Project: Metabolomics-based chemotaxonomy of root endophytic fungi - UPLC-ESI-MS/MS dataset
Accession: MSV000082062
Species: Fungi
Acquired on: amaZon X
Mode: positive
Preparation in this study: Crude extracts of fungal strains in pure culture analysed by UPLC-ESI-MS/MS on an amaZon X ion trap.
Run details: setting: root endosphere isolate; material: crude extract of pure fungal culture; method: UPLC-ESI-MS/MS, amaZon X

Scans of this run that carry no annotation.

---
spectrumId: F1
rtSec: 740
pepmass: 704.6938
Mz: [232.0461, 364.0455, 365.0292, 366.0642, 382.0471, 477.1175, 478.0837, 591.2603, 592.2625, 683.5548, 684.5630]
intensity: [155, 1000, 209, 41, 67, 292, 64, 983, 303, 83, 79]

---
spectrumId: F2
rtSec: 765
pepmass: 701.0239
Mz: [664.5522, 665.6282, 682.6597, 683.6019, 684.5511]
intensity: [137, 75, 1000, 355, 87]

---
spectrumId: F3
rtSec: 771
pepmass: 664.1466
Mz: [378.1909, 380.1295, 381.1614, 382.1627]
intensity: [101, 1000, 282, 48]

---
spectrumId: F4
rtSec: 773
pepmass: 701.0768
Mz: [282.1495, 646.5787, 664.6374, 665.6121, 682.6110, 683.5821, 684.5745]
intensity: [40, 45, 168, 63, 1000, 454, 115]

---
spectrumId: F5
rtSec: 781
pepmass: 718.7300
Mz: [231.9823, 245.9605, 364.0215, 365.0631, 378.0582, 379.0489, 477.1089, 491.1525, 492.1230, 576.4352, 591.2571, 592.2894, 605.2787, 606.2327]
intensity: [106, 67, 1000, 214, 588, 131, 184, 233, 72, 93, 406, 107, 835, 318]

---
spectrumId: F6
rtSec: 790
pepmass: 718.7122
Mz: [273.0844, 364.0469, 378.0853, 477.9621, 576.4359, 577.2757, 577.4824, 579.5269, 591.3525, 605.2469, 606.2457, 647.3345, 699.4814, 701.2936]
intensity: [143, 1000, 430, 156, 152, 179, 568, 227, 424, 810, 511, 164, 175, 164]

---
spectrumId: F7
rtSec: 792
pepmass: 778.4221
Mz: [424.9594, 492.1805, 494.1241, 496.1668, 695.2747, 695.8799, 696.2656, 696.4012, 697.2715, 758.5217, 759.6262, 760.6188, 761.5254, 776.5366]
intensity: [120, 139, 127, 252, 165, 289, 1000, 212, 887, 397, 427, 206, 135, 145]

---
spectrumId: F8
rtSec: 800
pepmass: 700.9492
Mz: [647.7023, 664.5754, 665.5089, 682.5914, 683.6105, 684.6722]
intensity: [78, 202, 66, 1000, 613, 103]

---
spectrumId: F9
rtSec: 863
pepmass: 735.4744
Mz: [385.1799, 501.1189, 501.8047, 502.2327, 503.2598, 519.1760, 519.8576, 520.2170, 636.3629, 653.0916, 653.3815, 653.9480, 654.2575, 655.2668]
intensity: [347, 634, 219, 628, 186, 578, 189, 460, 213, 193, 376, 304, 1000, 299]

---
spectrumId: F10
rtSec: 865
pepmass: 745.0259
Mz: [607.2994, 608.2960, 663.3772, 664.3558, 665.3925]
intensity: [136, 72, 1000, 428, 97]

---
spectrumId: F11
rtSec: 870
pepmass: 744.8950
Mz: [607.2744, 663.3683, 664.3676, 665.4377]
intensity: [162, 1000, 449, 177]

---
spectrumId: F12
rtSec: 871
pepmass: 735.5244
Mz: [340.2405, 409.0219, 449.0519, 481.1425, 497.1156, 501.1775, 531.1165, 551.5522, 556.2405, 573.5221, 619.1775, 654.3401, 715.6481, 733.5026]
intensity: [583, 594, 158, 55, 501, 261, 188, 178, 369, 340, 102, 1000, 97, 263]

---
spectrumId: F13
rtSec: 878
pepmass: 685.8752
Mz: [280.9906, 309.1465, 405.0217, 430.9901, 498.0533, 516.4907, 602.5611, 603.1818, 604.3030, 624.2415, 654.4919, 666.5529, 667.5214, 669.3966]
intensity: [679, 530, 641, 503, 872, 555, 496, 819, 523, 541, 478, 1000, 445, 806]

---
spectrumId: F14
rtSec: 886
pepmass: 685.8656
Mz: [309.0220, 328.9903, 355.0848, 404.9939, 532.4282, 585.3066, 604.1675, 627.2409, 651.3037, 657.4313, 666.4609, 667.5222, 669.4908, 684.3650]
intensity: [456, 378, 465, 577, 359, 397, 719, 804, 401, 411, 1000, 352, 540, 416]

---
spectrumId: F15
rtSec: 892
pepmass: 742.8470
Mz: [602.3033, 607.3246, 608.3397, 659.4814, 663.3624, 664.2539, 664.5079]
intensity: [47, 108, 69, 47, 1000, 148, 59]

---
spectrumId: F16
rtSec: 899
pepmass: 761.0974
Mz: [236.0250, 480.2101, 481.2262, 482.1961, 498.2293, 499.2113]
intensity: [82, 1000, 301, 48, 413, 89]

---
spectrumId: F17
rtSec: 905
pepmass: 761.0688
Mz: [235.9568, 480.2052, 481.1877, 498.1844, 499.2093, 759.4849]
intensity: [109, 1000, 355, 533, 79, 71]

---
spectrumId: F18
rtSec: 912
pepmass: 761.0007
Mz: [236.0617, 319.1468, 451.1705, 480.1680, 481.1583, 482.1468, 498.1572, 499.3541, 505.0771, 661.5222, 673.2719, 689.4330, 709.8347, 727.5215]
intensity: [98, 40, 52, 1000, 397, 57, 310, 188, 58, 72, 49, 47, 78, 40]

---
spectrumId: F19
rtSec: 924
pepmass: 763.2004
Mz: [481.2522, 512.5322, 530.2994, 546.3099, 547.2498, 548.1733, 549.2878, 562.5557, 664.3820, 681.3333, 682.0103, 682.2878, 683.2931, 703.2755]
intensity: [395, 607, 936, 624, 1000, 398, 494, 362, 333, 365, 584, 903, 406, 298]

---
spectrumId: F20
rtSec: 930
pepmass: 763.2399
Mz: [479.1156, 481.3354, 498.0850, 528.9950, 548.0844, 644.4589, 673.3969, 674.4913, 679.9280, 682.3654, 682.6824, 683.2748, 716.4279, 718.5846]
intensity: [630, 492, 313, 721, 409, 202, 343, 388, 345, 1000, 353, 761, 200, 247]

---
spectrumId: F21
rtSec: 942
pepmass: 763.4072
Mz: [561.2531, 681.3508, 682.3511, 683.3639, 684.3900]
intensity: [48, 1000, 520, 173, 45]

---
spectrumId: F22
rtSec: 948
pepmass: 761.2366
Mz: [561.1956, 681.3301, 681.9687, 682.3265, 683.3276]
intensity: [45, 1000, 53, 358, 155]

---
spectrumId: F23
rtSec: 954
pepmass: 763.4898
Mz: [235.9552, 480.2158, 481.1448, 482.1151, 482.2427, 483.2316, 498.2385, 500.1740, 593.9282, 681.2434, 682.4070, 683.4802, 719.3034, 746.5206]
intensity: [107, 1000, 296, 387, 106, 219, 163, 124, 271, 172, 127, 116, 251, 110]

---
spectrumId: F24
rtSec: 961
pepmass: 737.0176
Mz: [236.0124, 456.2031, 457.1719, 458.1812, 474.2249, 475.2408, 480.1982, 481.2671, 482.1925, 498.1810, 499.2565, 538.4565, 556.3990]
intensity: [147, 1000, 255, 57, 535, 120, 541, 150, 49, 184, 50, 57, 46]

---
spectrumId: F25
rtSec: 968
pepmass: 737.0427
Mz: [236.0164, 456.1871, 457.1614, 458.3004, 474.1908, 475.1723, 480.1679, 481.1796, 498.2409, 499.2650]
intensity: [186, 1000, 242, 54, 569, 129, 508, 161, 155, 50]

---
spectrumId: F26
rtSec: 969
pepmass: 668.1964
Mz: [235.7718, 456.3504, 586.3965, 587.2856, 588.2782, 589.3544, 651.4822]
intensity: [53, 46, 274, 1000, 273, 48, 48]

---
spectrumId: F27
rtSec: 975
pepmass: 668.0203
Mz: [234.2715, 405.0856, 412.2734, 434.9580, 443.9912, 456.1884, 547.1465, 584.2703, 586.3658, 587.3535, 588.3027, 623.4104]
intensity: [155, 96, 228, 62, 224, 582, 169, 887, 292, 1000, 142, 313]

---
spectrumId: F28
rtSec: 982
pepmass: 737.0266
Mz: [236.0347, 456.1866, 457.1611, 458.2447, 474.2583, 475.1862, 480.1817, 481.1663, 498.1772, 615.3438, 616.3051, 617.4551, 735.2396]
intensity: [287, 1000, 272, 59, 550, 171, 670, 238, 204, 82, 46, 48, 83]

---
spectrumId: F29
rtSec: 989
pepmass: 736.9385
Mz: [235.9756, 456.1599, 457.3278, 474.2108, 475.2446, 480.1348, 481.2704, 482.1465, 498.2127, 615.3283, 616.2930]
intensity: [122, 1000, 176, 887, 200, 524, 185, 101, 281, 163, 68]

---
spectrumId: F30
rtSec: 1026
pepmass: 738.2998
Mz: [259.1074, 276.1112, 277.1304, 300.0880, 456.1396, 457.1508, 480.1472, 481.1967, 558.3892, 558.5618, 559.4562, 560.5954, 576.3435, 692.0848]
intensity: [234, 598, 182, 181, 581, 349, 391, 170, 1000, 209, 588, 190, 470, 149]

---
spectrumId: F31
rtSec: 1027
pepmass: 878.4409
Mz: [575.2426, 576.4084, 595.4413, 596.4354, 597.3760, 598.4077, 599.3977, 601.3690, 620.0786, 621.4407, 622.4211, 623.3425, 789.6161, 876.5435]
intensity: [133, 116, 131, 108, 991, 663, 255, 121, 110, 1000, 520, 281, 97, 96]

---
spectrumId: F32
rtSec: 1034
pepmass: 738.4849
Mz: [259.1491, 276.1372, 277.2606, 300.0338, 456.0557, 456.2552, 474.2018, 480.2906, 482.2899, 558.4781, 559.2312, 559.4627, 559.6405, 576.3972]
intensity: [369, 376, 184, 220, 233, 155, 404, 327, 160, 1000, 217, 161, 174, 408]

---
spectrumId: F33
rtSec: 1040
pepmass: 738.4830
Mz: [260.1127, 276.1951, 300.1163, 456.1535, 457.2085, 474.0991, 480.1241, 540.3348, 558.4581, 559.3776, 561.4044, 576.1813, 577.5220, 595.5217]
intensity: [80, 334, 200, 190, 163, 107, 164, 87, 1000, 571, 157, 336, 87, 120]
